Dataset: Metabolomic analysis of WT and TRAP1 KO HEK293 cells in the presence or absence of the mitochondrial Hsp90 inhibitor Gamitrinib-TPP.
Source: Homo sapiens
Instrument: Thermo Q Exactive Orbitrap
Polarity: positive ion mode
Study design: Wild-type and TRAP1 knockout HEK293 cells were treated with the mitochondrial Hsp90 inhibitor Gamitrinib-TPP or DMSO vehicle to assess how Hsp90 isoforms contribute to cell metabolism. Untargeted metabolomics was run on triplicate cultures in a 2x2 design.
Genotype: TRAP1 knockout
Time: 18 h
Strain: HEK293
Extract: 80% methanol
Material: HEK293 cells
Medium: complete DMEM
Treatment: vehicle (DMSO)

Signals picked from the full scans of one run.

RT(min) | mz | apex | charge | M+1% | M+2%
0.32 | 81.045 | 1.5e6 | - | - | -
0.50 | 116.118 | 1.4e6 | 1 | 5 | -
0.96 | 83.060 | 1.6e6 | - | - | -
0.96 | 81.045 | 1.5e6 | - | - | -
1.05 | 88.112 | 3.6e5 | 1 | 6 | -
1.41 | 83.060 | 1.6e6 | - | - | -
1.41 | 81.045 | 1.5e6 | - | - | -
1.83 | 83.060 | 1.7e6 | - | - | -
1.96 | 680.480 | 3.8e5 | 1 | 46 | 12
1.98 | 102.103 | 2.6e5 | - | - | -
2.00 | 542.353 | 4.4e5 | 1 | 29 | 8
2.00 | 586.379 | 2.6e5 | 1 | 30 | 11
2.02 | 484.311 | 6.5e5 | 1 | 25 | 5
2.02 | 440.285 | 5.7e5 | 1 | 25 | 5
2.02 | 498.327 | 4.2e5 | 1 | 25 | 6
2.02 | 528.338 | 3.5e5 | 1 | 29 | 7
2.02 | 359.240 | 2.5e5 | 1 | 19 | -
2.05 | 354.285 | 2.7e7 | 1 | 19 | 2
2.05 | 83.060 | 3.2e6 | - | - | -
2.05 | 384.295 | 1.5e6 | 1 | 20 | 3
2.07 | 415.211 | 5.8e6 | 1 | 27 | 4
2.07 | 432.238 | 5.3e6 | 1 | 25 | 4
2.07 | 760.584 | 1.1e6 | 1 | 48 | 13
2.07 | 758.569 | 1.1e6 | 1 | 45 | -
2.07 | 786.600 | 6.8e5 | 1 | 51 | 17
2.07 | 782.568 | 6.6e5 | 1 | 46 | -
2.07 | 784.584 | 4.8e5 | 1 | 48 | -
2.07 | 808.584 | 4.6e5 | 1 | 54 | -
2.07 | 426.269 | 4.3e5 | 1 | 21 | -
2.07 | 382.243 | 4.2e5 | 1 | 20 | -
2.07 | 780.553 | 2.4e5 | 1 | 44 | -
2.09 | 437.193 | 1.1e6 | 1 | 25 | 4
2.09 | 732.553 | 1.0e6 | 1 | 45 | 14
2.09 | 473.264 | 4.7e5 | 1 | 27 | -
2.09 | 453.167 | 3.8e5 | 1 | 28 | 8
2.09 | 730.537 | 3.7e5 | 1 | 42 | -
2.09 | 281.138 | 2.6e5 | 1 | 21 | -
2.11 | 74.096 | 5.2e5 | 1 | 5 | -
2.17 | 83.060 | 2.9e6 | - | - | -
2.21 | 228.196 | 2.7e5 | 1 | 15 | -
